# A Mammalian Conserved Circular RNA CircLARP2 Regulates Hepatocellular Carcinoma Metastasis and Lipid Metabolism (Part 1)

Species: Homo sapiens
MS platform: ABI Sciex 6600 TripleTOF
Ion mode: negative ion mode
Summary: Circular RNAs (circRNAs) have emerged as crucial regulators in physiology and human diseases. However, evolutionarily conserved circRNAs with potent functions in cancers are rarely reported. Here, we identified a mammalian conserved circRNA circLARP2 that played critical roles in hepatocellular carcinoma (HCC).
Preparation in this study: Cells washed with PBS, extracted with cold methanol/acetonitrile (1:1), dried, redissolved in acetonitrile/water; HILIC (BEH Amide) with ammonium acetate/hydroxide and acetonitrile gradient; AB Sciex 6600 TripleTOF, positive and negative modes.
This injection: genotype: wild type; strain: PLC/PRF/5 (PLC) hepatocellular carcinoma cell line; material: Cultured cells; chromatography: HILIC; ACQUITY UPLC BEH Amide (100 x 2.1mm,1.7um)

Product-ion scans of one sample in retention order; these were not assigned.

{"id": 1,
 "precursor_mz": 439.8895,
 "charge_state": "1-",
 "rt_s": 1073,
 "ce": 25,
 "masses": [235.928,189.515,410.400,143.546,241.815],
 "heights": [100,72,66,59,59]}

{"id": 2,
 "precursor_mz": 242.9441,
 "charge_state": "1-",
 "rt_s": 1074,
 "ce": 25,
 "masses": [174.956,146.961],
 "heights": [100,25]}

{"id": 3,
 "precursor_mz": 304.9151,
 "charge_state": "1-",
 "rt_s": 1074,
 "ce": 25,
 "masses": [174.956,146.961,188.056,96.288,237.510],
 "heights": [100,10,6,6,6]}

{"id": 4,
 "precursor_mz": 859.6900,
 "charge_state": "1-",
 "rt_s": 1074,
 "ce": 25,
 "masses": [799.672,168.044,262.903,198.904],
 "heights": [100,18,13,12]}

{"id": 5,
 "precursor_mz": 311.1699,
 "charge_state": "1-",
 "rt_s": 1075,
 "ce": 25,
 "masses": [174.956,311.170,146.961,242.944],
 "heights": [100,79,9,3]}

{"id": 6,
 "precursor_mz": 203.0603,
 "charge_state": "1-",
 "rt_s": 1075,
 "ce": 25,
 "masses": [161.013,203.060,114.938,160.892,118.966,156.999,158.997,158.928,175.064],
 "heights": [100,27,20,11,8,6,5,4,4]}

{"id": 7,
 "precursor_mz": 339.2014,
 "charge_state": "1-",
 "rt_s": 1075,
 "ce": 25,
 "masses": [339.201,215.214,202.965,134.976,170.093],
 "heights": [100,4,3,3,2]}

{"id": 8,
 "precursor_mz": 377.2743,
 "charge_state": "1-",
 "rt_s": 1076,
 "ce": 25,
 "masses": [104.953,187.145,104.061,107.047],
 "heights": [100,89,63,60]}

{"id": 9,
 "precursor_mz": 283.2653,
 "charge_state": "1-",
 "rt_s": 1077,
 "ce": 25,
 "masses": [283.265,244.246],
 "heights": [100,3]}

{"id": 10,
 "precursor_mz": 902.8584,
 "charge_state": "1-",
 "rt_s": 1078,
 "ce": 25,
 "masses": [216.304,176.159,245.756,106.577],
 "heights": [100,76,71,69]}

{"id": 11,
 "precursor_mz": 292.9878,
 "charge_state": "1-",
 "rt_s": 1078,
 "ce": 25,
 "masses": [236.106,221.155,157.011,89.024,220.148,132.169],
 "heights": [100,73,61,50,25,8]}

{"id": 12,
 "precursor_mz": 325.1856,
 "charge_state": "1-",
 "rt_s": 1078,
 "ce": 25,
 "masses": [325.185,189.009,155.100,153.772,89.262],
 "heights": [100,3,2,2,2]}

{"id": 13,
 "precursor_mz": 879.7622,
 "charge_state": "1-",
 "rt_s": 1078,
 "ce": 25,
 "masses": [715.461,92.020,77.993,243.157],
 "heights": [100,84,83,83]}

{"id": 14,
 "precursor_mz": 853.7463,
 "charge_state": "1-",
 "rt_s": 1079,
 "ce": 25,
 "masses": [192.475,581.231,98.484,561.859,89.819,81.183],
 "heights": [100,99,96,95,81,75]}

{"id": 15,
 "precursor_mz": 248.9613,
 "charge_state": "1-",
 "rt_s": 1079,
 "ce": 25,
 "masses": [112.985],
 "heights": [100]}

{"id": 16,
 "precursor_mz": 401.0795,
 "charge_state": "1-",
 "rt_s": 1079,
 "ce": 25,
 "masses": [331.112,112.985,357.089,214.875,170.146,163.120],
 "heights": [100,93,70,58,28,27]}

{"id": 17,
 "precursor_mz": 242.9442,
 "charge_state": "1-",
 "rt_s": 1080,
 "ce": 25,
 "masses": [174.956,146.961],
 "heights": [100,25]}

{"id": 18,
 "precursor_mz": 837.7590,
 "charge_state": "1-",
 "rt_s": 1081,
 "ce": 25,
 "masses": [779.995,425.834,157.681,186.019,114.819,93.736,118.200],
 "heights": [100,91,89,89,86,84,77]}

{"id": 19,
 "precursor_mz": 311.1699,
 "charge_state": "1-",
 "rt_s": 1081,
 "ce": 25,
 "masses": [174.956,311.169,146.961,242.945],
 "heights": [100,82,10,3]}

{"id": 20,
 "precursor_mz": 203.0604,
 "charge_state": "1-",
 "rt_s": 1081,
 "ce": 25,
 "masses": [161.013,203.061,114.938,160.892,118.966,156.999,158.997,115.920,158.929,116.939,160.879],
 "heights": [100,27,18,15,12,7,6,5,3,3,2]}

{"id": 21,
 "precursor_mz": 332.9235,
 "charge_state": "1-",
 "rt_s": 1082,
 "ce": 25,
 "masses": [112.985,265.150,180.973,160.866,273.728,81.036],
 "heights": [100,20,9,6,6,5]}

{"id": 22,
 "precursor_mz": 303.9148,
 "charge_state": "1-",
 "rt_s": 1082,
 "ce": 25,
 "masses": [235.928,261.487,93.446,96.950],
 "heights": [100,37,33,28]}

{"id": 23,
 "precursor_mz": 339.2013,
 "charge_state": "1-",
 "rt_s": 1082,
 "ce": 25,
 "masses": [339.201,301.954,203.936,112.985,181.831,230.871,278.284],
 "heights": [100,4,3,2,2,2,2]}

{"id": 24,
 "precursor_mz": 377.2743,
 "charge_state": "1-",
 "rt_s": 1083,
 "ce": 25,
 "masses": [215.225,104.953,351.650,84.870,212.201,246.283],
 "heights": [100,60,58,57,52,48]}

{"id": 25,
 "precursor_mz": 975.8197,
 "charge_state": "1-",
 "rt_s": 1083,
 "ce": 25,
 "masses": [301.904,310.042,606.124,82.318,142.301],
 "heights": [100,62,54,50,50]}

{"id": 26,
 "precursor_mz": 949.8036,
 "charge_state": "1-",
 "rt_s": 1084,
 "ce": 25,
 "masses": [215.461,224.189,101.152,79.503,187.630,247.520,87.443,273.737],
 "heights": [100,75,60,59,58,57,57,54]}

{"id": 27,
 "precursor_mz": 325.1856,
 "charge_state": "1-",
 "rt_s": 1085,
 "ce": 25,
 "masses": [325.185,216.468,76.111,155.770,127.494,175.610,90.631],
 "heights": [100,3,2,2,2,2,1]}

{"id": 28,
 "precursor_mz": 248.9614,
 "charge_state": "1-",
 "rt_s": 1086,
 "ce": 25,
 "masses": [112.985,180.973],
 "heights": [100,2]}

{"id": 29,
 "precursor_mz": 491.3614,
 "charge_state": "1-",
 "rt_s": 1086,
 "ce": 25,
 "masses": [119.261,224.800,195.518],
 "heights": [100,81,74]}

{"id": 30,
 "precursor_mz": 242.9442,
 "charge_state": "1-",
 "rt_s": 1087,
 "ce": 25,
 "masses": [174.956,146.961],
 "heights": [100,25]}

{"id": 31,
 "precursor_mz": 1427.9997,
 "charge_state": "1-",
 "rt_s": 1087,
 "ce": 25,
 "masses": [281.249,152.996,301.945,78.958,253.219,242.962,257.831],
 "heights": [100,52,38,31,28,26,25]}

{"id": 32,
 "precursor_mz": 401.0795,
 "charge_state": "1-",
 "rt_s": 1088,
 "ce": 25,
 "masses": [112.985,331.111,357.090,313.099,394.942,334.337,228.032],
 "heights": [100,70,40,37,22,20,17]}

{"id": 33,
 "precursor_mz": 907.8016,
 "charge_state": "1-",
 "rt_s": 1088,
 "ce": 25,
 "masses": [217.853,96.931,109.120,520.718,242.228,140.892],
 "heights": [100,83,81,78,77,73]}

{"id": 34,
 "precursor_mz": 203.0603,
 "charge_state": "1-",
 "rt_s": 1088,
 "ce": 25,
 "masses": [161.013,203.060,114.938,118.966,160.893,156.999,158.997,115.920,81.116],
 "heights": [100,25,19,8,7,7,6,3,2]}

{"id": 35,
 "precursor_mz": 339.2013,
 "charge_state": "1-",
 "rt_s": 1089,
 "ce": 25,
 "masses": [339.201,215.175,126.905,80.991,290.725],
 "heights": [100,5,3,2,2]}

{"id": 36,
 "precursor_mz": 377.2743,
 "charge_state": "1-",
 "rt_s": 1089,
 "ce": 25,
 "masses": [104.953,215.235,180.744,171.958,117.427,137.771],
 "heights": [100,87,56,51,51,49]}

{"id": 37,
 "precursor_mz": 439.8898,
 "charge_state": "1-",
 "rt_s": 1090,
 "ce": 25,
 "masses": [235.926,217.856,255.050,302.193,183.209,346.864],
 "heights": [100,73,53,47,46,45]}

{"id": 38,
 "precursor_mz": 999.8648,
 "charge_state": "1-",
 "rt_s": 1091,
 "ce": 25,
 "masses": [214.519,138.602,182.748,217.133,281.285,247.976,112.438],
 "heights": [100,34,33,33,33,30,30]}

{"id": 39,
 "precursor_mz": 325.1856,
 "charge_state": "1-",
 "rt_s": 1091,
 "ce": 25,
 "masses": [325.185,189.008,156.825,79.998],
 "heights": [100,3,1,1]}

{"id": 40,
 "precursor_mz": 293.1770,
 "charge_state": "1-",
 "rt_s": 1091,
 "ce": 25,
 "masses": [236.106,221.155,157.012,293.179,89.024,220.146,184.111],
 "heights": [100,73,68,56,51,19,8]}
